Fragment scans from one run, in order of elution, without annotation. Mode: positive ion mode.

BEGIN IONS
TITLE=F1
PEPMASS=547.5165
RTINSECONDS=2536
210.1680 458
227.2132 120
376.4175 27
394.4206 216
489.4403 10
512.5074 19
513.5433 11
529.7864 154
530.4767 999
531.2941 35
END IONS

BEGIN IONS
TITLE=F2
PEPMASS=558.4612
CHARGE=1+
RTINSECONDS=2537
209.1471 43
292.1908 251
293.2357 54
475.3734 63
501.3777 74
502.3462 413
503.3898 43
513.3666 999
540.4557 470
541.5214 303
END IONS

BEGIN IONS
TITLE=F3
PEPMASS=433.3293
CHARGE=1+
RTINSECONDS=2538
85.1127 369
99.1129 176
127.1281 704
141.1081 720
148.9982 181
167.1026 16
195.1012 31
274.1871 49
275.1288 999
289.1125 973
293.1595 231
307.2141 241
321.2958 17
335.4057 17
349.3687 22
375.4285 19
377.2352 21
415.3419 106
END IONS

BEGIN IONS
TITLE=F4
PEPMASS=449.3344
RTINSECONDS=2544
109.0875 88
123.1021 134
137.1484 44
151.1228 63
165.1778 65
179.0652 44
291.1987 52
305.2628 41
307.1291 40
308.1396 51
309.1599 81
391.3942 124
392.3383 58
393.2915 162
403.3715 54
413.4159 82
431.4015 999
432.3167 48
END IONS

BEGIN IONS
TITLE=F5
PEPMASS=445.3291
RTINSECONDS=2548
95.0854 15
97.1006 29
105.0327 18
109.1005 24
123.1166 24
132.1379 999
137.1320 16
139.1479 13
149.0229 190
149.0595 44
193.0854 83
217.1208 17
314.3410 403
333.2747 66
363.3268 10
377.3167 24
389.1850 22
427.3529 48
END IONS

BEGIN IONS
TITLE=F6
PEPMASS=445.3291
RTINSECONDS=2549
85.0983 135
99.1155 83
139.1115 752
141.1056 451
149.0717 121
189.1614 120
193.0977 60
277.1675 50
287.1421 207
289.0816 372
305.1820 235
307.2495 983
314.3692 999
333.3324 201
389.2459 169
427.3785 630
428.3373 65
429.1040 192
END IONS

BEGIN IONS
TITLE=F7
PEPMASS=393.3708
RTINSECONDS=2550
95.0849 203
97.1006 158
109.1007 300
111.1163 160
113.0592 174
123.1164 302
137.1321 321
141.0905 107
151.1476 186
155.1062 161
165.1268 78
165.1630 150
179.1791 84
183.1375 244
197.1534 71
375.3608 232
376.2575 89
393.3675 999
END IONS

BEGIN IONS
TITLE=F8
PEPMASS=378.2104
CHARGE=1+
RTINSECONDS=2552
95.0849 840
97.0641 680
101.8985 443
109.1015 999
110.9761 376
116.9274 338
141.8658 398
191.7936 369
197.9266 354
360.3613 446
END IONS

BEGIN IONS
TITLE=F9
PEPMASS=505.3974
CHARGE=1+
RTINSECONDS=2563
151.1945 25
293.2991 32
307.3122 25
375.2849 32
377.4260 72
392.3186 52
393.2786 35
407.3934 57
445.5253 87
447.6757 64
448.3684 180
449.3030 790
459.5466 82
461.5064 25
469.6590 91
487.4861 999
488.4038 70
497.1311 51
END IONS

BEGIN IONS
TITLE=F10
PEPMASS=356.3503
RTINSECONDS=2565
198.1712 35
226.0167 29
240.2710 42
254.2784 52
268.2894 41
298.3557 38
300.3552 159
326.3640 503
338.3951 697
339.3261 999
END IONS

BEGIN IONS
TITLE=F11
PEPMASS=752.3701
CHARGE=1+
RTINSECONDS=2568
157.0345 58
184.0519 999
520.0201 55
545.3184 76
567.5086 51
651.4825 71
676.5281 113
681.4471 75
689.6080 104
692.6353 52
693.5930 60
694.6263 67
707.5714 84
717.7228 77
722.8339 50
733.7706 65
734.5546 110
735.6592 120
END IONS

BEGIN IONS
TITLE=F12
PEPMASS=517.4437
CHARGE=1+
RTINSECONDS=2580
251.2002 15
363.3632 164
405.3757 999
406.4712 11
445.4219 42
502.4828 129
END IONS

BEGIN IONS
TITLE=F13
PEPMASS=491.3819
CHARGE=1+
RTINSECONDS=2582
123.1374 56
151.0921 34
193.2045 24
205.2310 24
351.2022 26
389.4012 39
403.4352 31
415.3241 29
417.4149 53
431.4812 93
433.4879 141
435.4668 51
446.4186 80
455.4658 110
463.4928 38
473.4207 999
474.3153 58
483.1244 23
END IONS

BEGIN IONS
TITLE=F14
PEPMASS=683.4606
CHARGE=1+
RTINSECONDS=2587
291.2264 21
309.3246 26
370.3969 135
429.0440 21
489.4743 13
498.1971 10
571.4230 65
609.5787 18
620.5034 10
625.4602 19
627.5668 19
637.4910 17
638.5801 16
647.4966 14
665.4262 171
666.2961 999
END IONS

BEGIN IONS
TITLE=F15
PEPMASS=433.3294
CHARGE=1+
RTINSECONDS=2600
85.0941 440
127.1460 612
141.1089 723
149.0154 403
167.0653 16
177.1619 16
195.1802 55
275.0831 919
289.0715 999
293.1301 288
307.1617 285
321.2068 20
335.2951 20
349.4190 17
363.2672 16
375.3561 20
415.3769 136
416.2288 22
END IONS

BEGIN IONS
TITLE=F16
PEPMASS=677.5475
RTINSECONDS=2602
124.9994 17
184.0728 999
185.0763 287
186.0771 126
END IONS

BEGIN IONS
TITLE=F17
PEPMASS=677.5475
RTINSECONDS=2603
184.0275 999
185.0393 344
186.0525 152
551.9997 11
565.4565 11
617.5448 10
619.6108 17
621.5095 44
622.2964 10
641.6597 11
659.5833 198
660.6212 23
661.5463 16
END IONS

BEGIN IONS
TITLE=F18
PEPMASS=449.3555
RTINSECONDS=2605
85.1033 187
86.1180 80
109.1199 79
123.0955 173
137.1037 59
141.0933 309
142.1400 233
151.0903 92
179.1936 65
289.1741 92
290.1642 198
291.1989 287
307.2519 146
308.1818 448
309.1936 520
391.3136 144
413.4204 93
431.3839 999
END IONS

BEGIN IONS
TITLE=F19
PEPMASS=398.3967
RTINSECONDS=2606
146.0826 603
199.2058 19
267.2301 12
281.2325 12
284.3395 13
285.3204 15
299.2198 107
342.0939 49
343.1392 51
351.3291 45
352.4239 75
356.4102 123
362.4482 16
363.4403 25
368.4344 58
380.4438 999
381.3963 237
398.3934 218
END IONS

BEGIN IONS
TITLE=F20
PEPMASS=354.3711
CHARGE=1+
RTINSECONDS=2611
266.9693 37
277.2644 43
284.3262 999
286.3419 71
295.3094 200
298.2971 98
310.3522 94
312.3683 250
318.3910 42
336.3733 386
337.4029 179
END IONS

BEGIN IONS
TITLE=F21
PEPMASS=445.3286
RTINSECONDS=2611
95.0853 20
97.1008 36
109.1008 23
123.0810 13
123.1163 28
132.1379 999
135.0801 23
137.1327 16
139.1474 31
149.0230 246
149.0593 53
167.0355 14
179.0692 15
193.0854 31
314.3410 412
333.1613 22
389.2218 209
427.3569 47
END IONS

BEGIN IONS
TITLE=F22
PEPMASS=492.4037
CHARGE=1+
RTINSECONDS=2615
138.1040 13
169.0992 13
289.1915 11
307.3133 11
349.3495 14
381.3275 10
393.4337 10
433.2976 31
435.3872 21
437.1503 115
447.3052 141
448.3476 999
457.4818 42
475.4550 417
476.3843 24
END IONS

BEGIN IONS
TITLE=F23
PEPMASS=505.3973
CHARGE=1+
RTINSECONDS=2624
111.0238 34
193.1455 39
197.1841 34
219.1542 34
251.2115 54
347.3477 39
379.3451 33
393.1618 34
407.2728 123
408.2067 56
445.3493 49
447.3151 86
448.4862 37
449.3440 130
459.4848 73
469.5502 145
471.6859 36
487.5281 999
END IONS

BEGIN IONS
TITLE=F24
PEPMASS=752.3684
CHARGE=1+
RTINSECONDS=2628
184.0499 999
419.4750 44
468.2910 43
498.4044 45
654.7418 54
671.5406 48
677.3170 44
689.5152 90
693.7453 53
694.6481 63
697.7166 45
707.5819 149
717.6093 130
733.9966 50
734.9014 119
735.6315 85
737.6895 50
743.5200 67
END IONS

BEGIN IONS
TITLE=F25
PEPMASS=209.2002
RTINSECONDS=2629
81.1014 10
111.1087 15
133.0948 17
135.1811 41
149.0110 988
151.1973 53
167.0705 767
189.9323 28
191.0573 999
END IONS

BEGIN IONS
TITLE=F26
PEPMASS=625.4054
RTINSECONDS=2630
201.1284 56
203.2188 30
251.1035 96
269.2418 41
339.2636 467
341.1656 75
411.3070 66
503.3874 72
513.2927 32
515.3017 314
517.3558 358
533.3102 440
562.6137 25
567.4299 28
568.3252 39
569.3188 340
607.3735 999
608.4687 49
END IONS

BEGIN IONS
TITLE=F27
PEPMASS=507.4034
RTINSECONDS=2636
125.1552 18
179.1990 23
183.2177 32
193.2494 25
253.2410 17
281.0170 14
329.3593 14
406.7599 14
409.4207 28
447.4726 34
448.3845 21
449.4952 17
451.3101 81
461.5419 60
471.5072 147
479.4850 14
489.5049 999
490.3998 86
END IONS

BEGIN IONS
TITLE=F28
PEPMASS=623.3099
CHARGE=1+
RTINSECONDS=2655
227.2221 12
249.2520 11
267.2228 176
321.9707 119
511.2388 103
567.2768 999
577.5665 10
578.5942 10
604.6240 26
606.1421 431
END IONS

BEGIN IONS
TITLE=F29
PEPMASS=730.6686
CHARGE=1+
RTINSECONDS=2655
118.9267 37
156.8462 34
175.9389 43
184.0728 999
185.0769 168
186.0771 56
201.8305 38
284.3309 170
287.7044 41
438.0661 38
442.0515 39
558.5960 41
611.2818 41
637.7899 41
END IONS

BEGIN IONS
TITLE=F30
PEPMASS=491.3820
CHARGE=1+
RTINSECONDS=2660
109.1137 33
125.0826 22
151.1201 46
165.1707 44
193.1805 26
349.2962 37
417.3344 46
431.4776 94
433.4520 104
434.7523 30
435.4286 67
445.4298 36
446.3761 52
455.5466 101
463.5603 29
473.4152 999
474.1817 79
482.9893 31
END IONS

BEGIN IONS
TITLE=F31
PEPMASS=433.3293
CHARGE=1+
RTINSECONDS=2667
125.1362 14
127.1222 632
141.1493 715
148.9955 339
167.1236 13
177.1924 31
191.2477 14
195.1750 113
275.1078 999
287.2608 17
289.0998 992
293.2543 254
305.7537 16
307.1704 219
321.1311 38
335.2467 15
363.3723 13
415.4582 165
END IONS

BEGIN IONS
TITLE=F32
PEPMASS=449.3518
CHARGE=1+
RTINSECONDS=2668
100.1318 154
123.0984 140
137.1150 46
141.1096 999
142.1346 824
149.0806 48
151.1607 60
167.1219 39
289.1696 343
290.2385 662
291.2058 705
305.3430 33
307.2245 192
308.2230 603
309.2441 770
391.4341 152
413.4647 72
431.4216 684
END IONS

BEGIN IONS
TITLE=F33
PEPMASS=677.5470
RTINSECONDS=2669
124.9993 43
184.0728 999
185.0763 299
186.0771 119
621.3641 11
END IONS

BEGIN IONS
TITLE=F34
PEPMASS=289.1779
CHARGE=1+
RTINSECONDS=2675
106.1269 999
107.1401 497
109.1183 132
125.1660 83
149.1515 249
151.1360 81
171.1165 115
191.1682 370
203.2615 299
217.0972 89
227.1680 152
229.1754 285
233.2532 200
247.2730 436
261.2688 225
271.2480 615
272.3434 364
273.2919 257
END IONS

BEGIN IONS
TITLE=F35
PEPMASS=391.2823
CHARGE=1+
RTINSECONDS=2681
71.0990 136
109.0969 12
113.0924 292
123.1481 17
148.9727 999
151.1591 12
163.1227 14
166.9900 203
181.1633 12
191.2324 18
205.1912 18
233.1743 16
260.9988 158
279.1186 927
321.3402 14
333.3575 36
335.2861 35
373.2999 166
END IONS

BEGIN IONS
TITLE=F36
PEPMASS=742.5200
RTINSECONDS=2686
227.2247 211
283.2988 458
284.2750 999
312.3778 117
364.4453 114
539.8438 100
601.6227 474
655.5623 148
679.7571 143
682.7418 175
683.6589 336
690.2196 116
699.1314 111
707.4910 242
712.4114 136
724.7162 399
725.5480 343
734.2744 852
END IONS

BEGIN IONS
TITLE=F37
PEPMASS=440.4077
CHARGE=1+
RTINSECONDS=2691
283.2871 133
300.2974 159
340.3574 999
341.3791 19
384.3565 79
422.4238 36
423.3821 42
440.4038 700
END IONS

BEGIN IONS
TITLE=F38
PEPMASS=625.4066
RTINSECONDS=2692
171.0753 22
201.0501 48
215.0995 25
249.1265 24
251.0785 109
269.1226 49
339.2734 283
341.1404 72
387.1754 47
393.3603 20
411.3541 85
503.4519 78
515.3162 256
517.3647 321
533.3125 428
569.3442 114
607.3750 999
608.4547 53
END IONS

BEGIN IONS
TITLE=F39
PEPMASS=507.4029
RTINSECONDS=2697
138.1684 13
183.1588 36
205.1185 15
225.2127 17
253.0368 20
255.2672 13
323.4013 13
379.3653 14
385.4550 19
391.4104 16
447.3394 47
448.5138 48
449.4405 23
451.3325 95
461.5655 74
471.5661 110
489.5241 999
490.4794 64
END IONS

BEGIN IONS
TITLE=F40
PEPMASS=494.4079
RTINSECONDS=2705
169.2091 10
290.2050 12
336.3792 10
394.4698 11
420.3159 17
434.4332 23
436.4521 12
437.3849 12
438.4775 52
439.2020 96
447.6941 17
448.4838 229
449.3479 999
452.5096 10
476.4112 334
477.4026 79
END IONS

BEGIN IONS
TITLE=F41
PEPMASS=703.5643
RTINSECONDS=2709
184.0382 999
185.0832 317
186.0550 111
643.6891 12
644.7411 15
685.6263 176
686.5431 17
END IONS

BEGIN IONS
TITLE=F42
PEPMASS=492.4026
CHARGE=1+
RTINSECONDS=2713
437.3135 22
447.3125 134
448.3615 999
475.4501 101
END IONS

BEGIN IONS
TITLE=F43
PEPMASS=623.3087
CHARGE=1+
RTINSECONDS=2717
227.2708 51
228.2563 40
249.2747 39
267.2546 348
309.3456 45
310.3434 17
321.9861 243
371.0193 15
511.2968 45
563.5934 15
564.6127 14
565.6045 19
567.3279 373
577.6454 16
604.8761 94
606.2286 999
606.8972 16
615.0630 26
END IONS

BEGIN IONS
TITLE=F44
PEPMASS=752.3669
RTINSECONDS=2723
184.0196 999
364.3437 85
375.2415 64
526.6690 64
567.6739 118
611.5773 160
653.2797 95
676.4978 95
689.6282 76
692.9496 87
693.6398 222
694.6681 76
695.7510 85
716.8707 65
717.5840 135
733.9622 89
734.6816 276
735.5106 344
END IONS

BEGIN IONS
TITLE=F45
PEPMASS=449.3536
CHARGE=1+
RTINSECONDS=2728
85.1103 354
86.0856 179
99.1072 308
100.1003 180
123.0981 50
141.1317 999
142.1399 753
143.1062 185
149.0216 47
151.1147 58
289.1605 432
290.1907 975
291.1717 985
307.2012 76
308.2298 243
309.2368 304
391.4148 157
431.4489 447
END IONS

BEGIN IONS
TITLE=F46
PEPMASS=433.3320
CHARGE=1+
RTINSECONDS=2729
99.0724 152
123.1072 18
127.0656 581
141.1051 679
149.0140 318
150.0794 25
167.1375 21
181.1672 20
275.0832 999
289.0877 929
293.1566 198
307.1778 189
321.3946 21
349.2833 23
375.4285 30
377.2110 25
415.4342 235
416.3308 19
END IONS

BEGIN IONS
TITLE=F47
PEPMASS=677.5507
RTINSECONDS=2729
124.9996 15
184.0728 999
185.0763 303
186.0771 141
END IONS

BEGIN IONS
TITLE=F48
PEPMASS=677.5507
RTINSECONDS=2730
184.0109 999
185.0080 250
186.0538 114
555.3152 52
621.4437 58
659.5685 137
END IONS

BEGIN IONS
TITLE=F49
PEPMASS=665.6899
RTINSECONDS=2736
146.9811 96
184.0710 48
227.1993 302
326.3402 232
340.3558 813
438.6992 35
495.2648 49
497.2401 89
535.2939 117
540.4819 56
541.4755 999
551.3220 62
553.2982 104
591.3567 310
607.3915 51
609.3788 44
623.1696 35
647.4209 524
END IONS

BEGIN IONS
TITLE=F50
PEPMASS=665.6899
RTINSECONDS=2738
227.2048 18
326.3794 249
340.3906 999
541.5493 134
542.5393 14
553.4642 18
591.4284 90
607.6744 16
609.3747 358
630.7720 37
647.5101 871
648.3601 29
END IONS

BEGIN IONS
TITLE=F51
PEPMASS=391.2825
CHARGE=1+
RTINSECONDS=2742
71.0706 130
113.1021 355
121.1551 12
137.1418 11
149.0124 999
167.0129 237
205.2118 17
223.1815 13
233.2112 11
261.0991 185
279.1687 862
293.2686 21
307.3111 15
315.3289 11
321.3196 19
335.2976 43
372.3727 14
373.3799 170
END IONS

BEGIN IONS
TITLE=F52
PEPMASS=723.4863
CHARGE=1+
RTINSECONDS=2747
146.9813 118
184.0728 67
500.4813 24
518.4916 25
540.4732 999
664.4648 397
END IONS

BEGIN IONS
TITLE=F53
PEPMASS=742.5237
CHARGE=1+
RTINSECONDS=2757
123.1171 44
133.0853 122
142.1366 32
180.9146 30
184.0728 999
200.0831 32
216.2180 31
227.1998 367
227.8455 28
255.2309 477
283.2628 318
306.1773 34
311.2930 305
328.1220 38
394.1317 34
438.0930 36
631.4143 28
647.8494 32
END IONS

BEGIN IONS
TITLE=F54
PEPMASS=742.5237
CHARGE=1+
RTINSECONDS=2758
184.1081 108
227.2340 274
255.2555 382
283.3512 356
311.3067 387
312.3121 59
575.9623 46
601.6094 261
630.6174 56
666.7118 56
683.5436 383
684.6445 92
686.6555 47
697.6126 107
712.6307 44
724.8141 230
725.7751 460
734.2295 999
END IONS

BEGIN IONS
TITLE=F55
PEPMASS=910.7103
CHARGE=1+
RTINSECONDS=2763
259.8427 12
265.0088 37
283.0182 999
284.0221 106
285.0236 17
341.3002 39
342.3089 26
403.1295 17
410.2506 14
477.4800 15
628.5351 76
629.5516 33
650.5191 101
651.5274 32
656.4631 13
668.5389 19
706.4771 15
796.2956 12
END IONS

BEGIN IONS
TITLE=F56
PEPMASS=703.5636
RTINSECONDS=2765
184.0473 999
185.0599 269
186.0408 125
683.6945 10
685.5647 137
END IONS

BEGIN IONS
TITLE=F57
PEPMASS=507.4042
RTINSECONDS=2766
123.1257 19
225.1084 18
329.3718 82
393.3262 18
395.0940 18
407.4491 21
409.3809 55
410.3584 27
433.4899 20
447.4978 49
448.4146 47
449.4696 28
451.2147 121
461.4092 88
462.4312 35
471.5282 104
489.5197 999
490.4352 55
END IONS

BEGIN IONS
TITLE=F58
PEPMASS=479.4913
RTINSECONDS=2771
140.0929 999
141.1774 22
151.1514 17
270.2908 27
293.3187 15
349.3600 15
392.3458 15
401.2132 17
405.4758 122
419.5034 35
421.4081 25
423.2462 144
424.2115 24
433.4584 158
434.3251 136
443.4372 35
461.3763 552
462.3474 468
END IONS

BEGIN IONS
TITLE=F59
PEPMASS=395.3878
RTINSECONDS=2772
95.0849 354
97.1006 377
109.1007 717
111.0802 120
111.1163 318
121.1007 191
123.1165 445
125.0956 277
125.1320 179
135.1164 125
137.1322 253
149.1321 476
151.1477 323
163.1477 122
165.1630 116
191.1792 206
377.3757 220
395.3837 999
END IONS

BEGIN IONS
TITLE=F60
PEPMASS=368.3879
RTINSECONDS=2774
284.2941 37
297.1484 6
312.1704 19
322.3112 5
327.0771 15
340.2332 9
340.3575 5
350.3479 6
353.2099 146
368.3874 999
END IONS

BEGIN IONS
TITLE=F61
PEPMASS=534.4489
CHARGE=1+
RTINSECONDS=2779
137.0910 39
195.0993 52
199.1152 55
227.2741 137
251.2016 34
392.3521 49
404.3752 49
422.4892 61
423.2154 41
474.4839 84
478.3968 177
479.3905 89
489.2339 64
498.5689 109
499.3520 34
502.5236 80
516.4611 999
517.4042 411
END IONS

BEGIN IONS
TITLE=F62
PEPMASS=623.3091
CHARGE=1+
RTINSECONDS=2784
249.2921 36
267.2021 523
321.9692 303
357.1079 14
371.1219 24
511.3440 53
563.3038 32
565.4178 24
566.3125 22
567.2933 507
568.0905 12
577.5669 17
587.4645 13
588.5880 17
604.5460 99
605.6218 244
606.2592 999
614.9152 21
END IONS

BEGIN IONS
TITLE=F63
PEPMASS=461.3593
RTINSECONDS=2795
99.1181 289
120.9877 202
141.1174 477
149.0535 133
167.0786 162
191.0636 217
209.0248 283
219.1143 35
289.0914 447
303.1147 301
307.1750 999
321.1678 892
403.3678 73
404.2280 43
405.3422 122
415.4136 56
443.3877 481
444.4063 101
END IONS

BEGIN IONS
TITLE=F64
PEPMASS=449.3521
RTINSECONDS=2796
99.1050 244
100.1069 138
109.1046 42
123.1213 93
141.1497 867
142.1456 715
143.1621 182
149.1170 74
150.1389 56
151.1374 79
289.1685 369
290.1760 899
291.1740 999
307.1744 66
308.2334 312
309.2820 374
391.3877 218
431.4431 499
END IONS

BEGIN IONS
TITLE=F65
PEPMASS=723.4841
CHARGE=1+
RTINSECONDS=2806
146.9814 265
184.0729 133
185.0760 10
280.2628 19
340.3195 11
500.4809 70
518.4922 18
540.4733 999
664.4655 81
END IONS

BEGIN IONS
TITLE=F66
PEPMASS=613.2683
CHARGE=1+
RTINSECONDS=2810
239.2209 297
309.2177 12
327.3310 41
339.9883 158
357.2316 11
501.4422 11
539.3098 11
555.3638 15
557.3915 143
567.5412 11
577.6846 14
578.5864 10
594.6738 74
596.1415 999
END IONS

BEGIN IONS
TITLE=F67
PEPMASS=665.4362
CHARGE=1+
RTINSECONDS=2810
146.9813 183
149.0585 95
227.1998 84
347.2552 117
348.2646 76
479.2317 98
495.2630 202
496.2733 68
497.2367 260
535.2938 391
540.4745 275
541.4761 999
551.3265 342
553.2997 259
591.3566 654
607.3914 143
609.3555 102
647.4200 823
END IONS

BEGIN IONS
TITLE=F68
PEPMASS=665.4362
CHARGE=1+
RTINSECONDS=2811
540.4769 16
541.5707 113
553.4418 19
591.3771 107
607.4579 42
609.3444 410
647.4517 999
648.5097 19
END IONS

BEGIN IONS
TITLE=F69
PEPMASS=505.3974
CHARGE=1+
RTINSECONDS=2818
211.2008 48
251.1820 58
255.1911 46
281.1155 59
379.4011 47
380.2719 41
393.1541 57
408.2447 60
433.3865 62
447.4438 58
449.4256 61
459.5605 78
460.5411 72
473.7190 41
477.2643 48
487.5714 999
488.4730 76
497.4856 42
END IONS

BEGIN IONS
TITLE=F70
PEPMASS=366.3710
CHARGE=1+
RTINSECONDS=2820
95.0850 186
97.1007 294
100.0751 95
109.1008 172
111.1165 195
114.0910 184
121.1008 150
123.1166 113
125.0956 83
128.1067 136
135.1165 195
139.1116 92
142.1224 113
149.1321 181
163.1477 109
331.3350 315
349.3457 284
366.3755 999
END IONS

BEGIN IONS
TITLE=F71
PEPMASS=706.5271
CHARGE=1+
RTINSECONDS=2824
124.9994 26
184.0728 999
185.0763 270
186.0770 112
END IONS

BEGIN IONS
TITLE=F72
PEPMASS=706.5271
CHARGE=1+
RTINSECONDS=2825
184.0372 999
185.0578 277
186.0737 128
688.4472 40
689.6604 22
END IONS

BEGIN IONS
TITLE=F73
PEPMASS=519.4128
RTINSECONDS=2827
123.1579 24
125.1179 26
137.0996 23
151.1977 70
193.2339 49
205.1520 30
237.1559 24
335.3572 23
361.3288 22
407.3160 43
459.4200 28
461.4805 23
463.2517 274
473.4188 52
475.4498 25
483.5354 96
501.4664 999
502.4947 39
END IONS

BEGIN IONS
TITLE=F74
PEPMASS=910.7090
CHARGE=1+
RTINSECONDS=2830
95.0845 19
133.0857 31
203.0526 26
227.1991 22
255.2304 75
265.0084 24
283.0180 999
283.2629 82
284.0218 157
285.0246 36
311.2928 79
341.3029 59
342.3065 44
388.4294 16
462.7013 16
628.5377 88
650.5178 105
709.6460 17
END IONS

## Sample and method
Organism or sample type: Homo sapiens
Mass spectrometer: LTQ Orbitrap Velos
Sample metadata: material: primary human microvascular endothelial cells; treatment: mock infection; extract: MPLEx chloroform phase (lipids); time: 36 h; method: lipidomics, positive mode, HSS T3 column, LTQ Orbitrap Velos
Dataset: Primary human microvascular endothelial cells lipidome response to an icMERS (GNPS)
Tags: omics, lipidomics, MERS-CoV
